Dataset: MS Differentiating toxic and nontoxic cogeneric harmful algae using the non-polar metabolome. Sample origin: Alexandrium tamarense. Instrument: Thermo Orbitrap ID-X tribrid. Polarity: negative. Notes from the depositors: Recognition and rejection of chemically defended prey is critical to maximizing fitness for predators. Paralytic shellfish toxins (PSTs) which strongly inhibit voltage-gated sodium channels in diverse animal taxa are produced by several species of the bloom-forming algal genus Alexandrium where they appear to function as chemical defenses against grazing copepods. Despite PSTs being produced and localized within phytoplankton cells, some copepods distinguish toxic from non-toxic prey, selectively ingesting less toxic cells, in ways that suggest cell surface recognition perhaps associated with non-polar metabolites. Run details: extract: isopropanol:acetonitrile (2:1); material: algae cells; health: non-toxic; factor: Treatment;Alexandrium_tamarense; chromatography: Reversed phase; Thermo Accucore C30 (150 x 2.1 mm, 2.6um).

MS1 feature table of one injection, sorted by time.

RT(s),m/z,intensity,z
53,319.155,5.1e5,-
53,431.148,4.9e5,-
53,405.192,4.6e5,1
53,739.334,4.6e5,1
53,421.164,4.3e5,-
53,229.091,3.9e5,-
53,381.132,3.8e5,-
53,439.198,3.3e5,-
53,715.326,3.2e5,-
53,221.118,3.0e5,-
53,777.326,3.0e5,-
53,409.179,2.8e5,-
53,427.171,2.8e5,-
53,195.103,2.8e5,-
53,253.109,2.7e5,-
53,463.175,2.6e5,-
53,493.185,2.6e5,-
53,275.129,2.4e5,-
53,357.155,2.4e5,-
53,417.150,2.2e5,-
53,169.087,2.2e5,-
53,409.150,2.2e5,-
53,579.257,2.1e5,-
53,505.222,2.0e5,-
53,441.213,2.0e5,-
53,729.305,2.0e5,-
53,339.181,1.9e5,-
53,181.087,1.8e5,-
53,485.240,1.8e5,-
53,453.190,1.6e5,-
53,652.334,1.6e5,-
53,395.127,1.6e5,-
53,277.145,1.6e5,-
53,728.337,1.4e5,-
54,435.203,5.2e5,-
54,293.140,4.7e5,-
54,367.176,4.6e5,-
54,389.197,4.3e5,-
54,267.124,3.5e5,-
54,437.218,3.4e5,-
54,407.129,3.3e5,-
54,357.147,3.3e5,-
54,453.214,3.0e5,-
54,427.190,2.9e5,-
54,725.317,2.8e5,-
54,457.200,2.7e5,-
54,312.154,2.2e5,-
54,491.162,2.2e5,-
54,1524.003,2.1e5,-
54,265.145,2.1e5,-
54,281.140,2.0e5,-
54,461.195,2.0e5,-
54,338.169,1.7e5,-
54,199.098,1.7e5,-
54,699.330,1.4e5,-
54,425.174,6.5e5,-
54,425.181,3.7e5,-
54,381.192,3.3e5,-
54,273.125,2.8e5,-
54,433.145,2.3e5,-
54,406.136,2.3e5,-
54,317.139,2.2e5,-
54,355.176,2.2e5,-
54,559.231,2.1e5,-
54,771.360,2.1e5,-
54,243.180,1.9e5,-
54,590.290,1.6e5,-
54,477.214,1.4e5,-
55,359.150,5.0e5,-
55,383.171,4.5e5,-
55,431.171,4.1e5,-
55,415.161,3.6e5,-
55,369.155,3.5e5,-
55,349.165,3.0e5,-
55,371.163,2.9e5,-
55,241.108,2.6e5,-
55,333.171,2.4e5,-
55,455.193,2.2e5,-
55,467.229,2.2e5,-
55,377.124,2.1e5,-
55,193.087,2.1e5,-
55,429.177,2.0e5,-
55,247.065,2.0e5,-
55,359.144,2.0e5,-
55,309.171,1.9e5,-
55,325.202,1.8e5,-
55,311.104,1.7e5,-
55,727.406,1.7e5,-
55,308.078,1.6e5,-
55,425.218,1.5e5,-
55,180.066,1.4e5,-
55,455.185,3.8e5,-
55,577.242,3.4e5,-
55,323.150,3.4e5,-
55,465.214,3.1e5,-
55,283.119,3.1e5,-
55,301.119,2.9e5,-
55,1522.999,2.8e5,-
55,755.329,2.7e5,-
55,752.343,2.6e5,-
